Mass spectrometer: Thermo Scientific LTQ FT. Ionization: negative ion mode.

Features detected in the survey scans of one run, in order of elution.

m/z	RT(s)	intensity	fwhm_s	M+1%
1005.310	3090	9.2e3	13	63
349.106	3095	6.2e3	362	-
705.336	3097	3.5e4	12	34
619.335	3100	1.6e4	12	33
288.947	3100	8.4e3	378	-
659.397	3112	4.3e4	938	-
162.954	3124	4.9e3	104	-
315.088	3139	9.3e3	15	13
1312.548	3139	4.7e3	12	73
160.957	3142	7.6e3	84	-
660.401	3165	1.6e4	817	-
875.331	3167	4.4e4	1013	-
1147.700	3167	9.8e3	362	-
568.074	3167	7.1e3	360	-
162.954	3167	5.2e3	82	-
590.056	3167	4.9e3	365	-
218.962	3170	2.7e4	209	-
220.959	3170	1.8e4	635	-
348.103	3177	3.6e4	1007	-
218.962	3185	2.6e4	159	-
791.338	3190	1.7e4	13	37
462.912	3209	5.2e3	365	-
287.223	3211	1.3e4	16	15
563.179	3219	5.1e3	13	31
517.173	3221	1.6e4	13	28
537.142	3237	2.9e4	14	28
583.148	3237	8.1e3	14	29
492.275	3259	5.0e3	14	-
735.197	3265	7.9e3	19	38
162.954	3270	5.2e3	180	-
1106.546	3275	6.8e3	16	51
669.248	3278	2.4e4	16	43
623.242	3278	2.4e4	16	38
564.333	3283	8.6e3	164	28
1145.694	3286	3.5e4	367	-
877.336	3286	4.8e3	427	-
329.234	3291	1.3e4	15	18
619.336	3299	6.9e3	14	26
623.242	3301	1.6e4	16	36
160.957	3301	7.1e3	169	-
594.307	3304	7.4e3	21	26
717.186	3307	1.9e4	16	40
1035.451	3315	6.5e3	11	53
160.957	3336	7.0e3	52	-
330.980	3342	7.3e3	19	-
490.259	3353	5.2e3	14	24
594.307	3373	6.9e3	16	-
876.334	3378	1.6e4	877	-
727.385	3378	6.1e3	364	39
619.424	3381	5.7e3	282	41
738.512	3381	5.0e3	161	45
593.274	3388	5.2e3	19	25
705.336	3391	9.9e3	13	32
1020.485	3398	1.1e4	19	42
841.490	3400	7.4e3	25	-
366.962	3400	7.3e3	23	-
331.003	3401	1.4e4	21	-
1097.397	3401	1.1e4	23	-
195.045	3401	1.0e4	22	-
759.100	3401	8.3e3	18	-
305.040	3401	7.5e3	15	-
374.993	3403	1.1e4	21	-
333.002	3403	9.3e3	12	-
224.048	3403	8.6e3	21	-
535.104	3403	5.3e3	9	-
580.327	3403	5.0e3	17	-
597.061	3404	3.9e4	16	37
223.040	3404	2.7e4	20	23
251.035	3404	1.7e4	18	-
823.096	3404	8.9e3	16	-
303.043	3406	2.6e4	15	-
603.127	3406	2.5e4	15	36
581.145	3406	2.2e4	13	38
884.248	3407	3.9e4	16	61
571.116	3407	2.5e4	16	41
381.059	3407	1.3e4	25	-
491.030	3407	1.2e4	16	-
223.468	3407	6.0e3	20	-
364.965	3408	7.5e3	29	-
902.129	3408	5.4e3	7	-
267.071	3411	1.9e4	6	-
943.319	3416	6.9e3	569	-
490.259	3423	6.0e3	12	-
349.107	3423	5.9e3	504	-
877.337	3423	5.0e3	289	-
394.109	3425	6.4e3	242	-
329.234	3428	6.0e3	23	-
743.202	3433	4.7e3	14	40
1020.491	3436	5.3e3	14	54
568.074	3453	5.9e3	350	-
595.291	3459	5.7e3	44	32
1146.700	3461	2.2e4	570	-
580.328	3472	9.8e3	16	24
160.957	3472	7.1e3	72	-
593.276	3486	8.7e3	19	27
447.136	3488	5.1e3	14	24
1121.454	3491	6.1e3	14	54
1147.702	3508	8.8e3	508	-
578.312	3516	1.3e4	16	27
160.957	3527	7.5e3	100	-
593.276	3527	6.4e3	19	25
343.250	3529	1.4e4	22	20
717.185	3529	1.2e4	13	34
595.292	3529	1.0e4	33	29
596.323	3540	6.7e3	14	-
571.291	3546	5.5e3	46	-
593.276	3559	1.0e4	19	29
619.425	3573	1.1e4	356	-
595.291	3578	1.6e4	27	30
578.312	3578	1.2e4	16	26
160.957	3586	8.4e3	76	-
593.276	3591	6.5e3	16	30
596.323	3594	5.4e3	14	35
541.116	3596	7.9e3	11	29
343.250	3599	1.3e4	16	18
593.276	3621	9.0e3	16	28
595.292	3624	1.7e4	22	27
343.250	3627	1.1e4	13	22
587.123	3637	7.0e3	14	32
541.116	3637	6.2e3	14	29
571.292	3640	5.7e3	34	26
220.960	3646	1.5e4	91	-
593.276	3648	9.6e3	16	26
478.296	3660	8.0e3	118	-
444.974	3665	8.0e3	16	-
380.978	3668	1.6e4	16	8
593.276	3676	8.9e3	16	29
281.083	3690	4.8e3	17	-
721.370	3695	2.5e4	11	36
858.439	3695	1.1e4	14	44
359.245	3698	6.4e3	17	18
593.277	3704	6.9e3	16	29
571.292	3707	1.2e4	28	30
207.060	3707	7.2e3	344	-
218.963	3709	2.2e4	496	-
595.292	3718	1.8e4	22	-
220.960	3720	1.5e4	139	-
362.292	3720	1.0e4	14	-
858.439	3720	9.4e3	11	45
593.276	3731	6.9e3	14	23
721.370	3752	9.0e3	13	35
1170.597	3758	6.5e3	26	63
359.245	3758	5.1e3	11	-
595.292	3763	2.6e4	22	26
571.292	3766	1.4e4	29	23
749.290	3774	6.2e3	14	30
855.269	3774	4.9e3	10	35
162.954	3785	5.3e3	407	-
359.245	3793	6.1e3	10	-
1186.591	3800	4.7e3	18	60
160.957	3803	8.1e3	518	-
595.292	3806	2.9e4	21	29
207.060	3806	6.6e3	437	-
478.296	3811	1.2e4	78	-
571.292	3814	1.1e4	29	24
474.265	3814	6.6e3	13	29
1079.533	3816	6.2e3	13	58
341.235	3819	5.3e3	14	-
417.230	3819	4.8e3	16	-
723.385	3859	1.6e4	12	39
549.260	3859	1.1e4	592	-
822.535	3859	9.0e3	442	-
220.960	3867	1.3e4	147	-
474.264	3867	6.6e3	14	24
162.954	3867	5.3e3	65	-
551.257	3882	7.8e3	602	-
557.112	3882	5.3e3	13	-
739.516	3893	1.6e4	497	23
430.975	3900	1.5e4	15	9
494.971	3900	7.2e3	15	-
571.127	3905	6.0e3	12	38
678.402	3908	1.1e4	643	-
704.519	3908	8.1e3	491	-
817.520	3908	5.3e3	346	-
162.954	3908	5.0e3	62	-
375.295	3918	2.3e4	502	18
571.292	3921	1.4e4	21	24
703.515	3929	3.5e4	549	-
826.567	3929	2.3e4	566	48
770.501	3929	7.9e3	493	41
943.500	3945	5.1e3	16	48
738.513	3952	3.8e4	533	-
711.364	3952	5.2e3	13	29
311.224	3963	8.4e3	21	19
571.292	3981	1.2e4	43	25
699.386	3981	7.4e3	14	31
520.271	3987	6.2e3	16	22
220.960	3992	1.1e4	20	-
220.960	4006	1.2e4	265	-
1032.813	4011	6.8e3	343	-
796.517	4011	5.1e3	620	-
544.268	4014	1.3e4	14	25
279.233	4014	1.1e4	14	16
555.132	4016	6.0e3	12	27
729.532	4018	2.8e4	529	-
311.223	4020	8.9e3	12	18
595.293	4026	6.6e3	16	31
453.273	4028	5.6e3	618	-
559.316	4034	9.2e3	11	31
730.535	4037	6.3e3	529	-
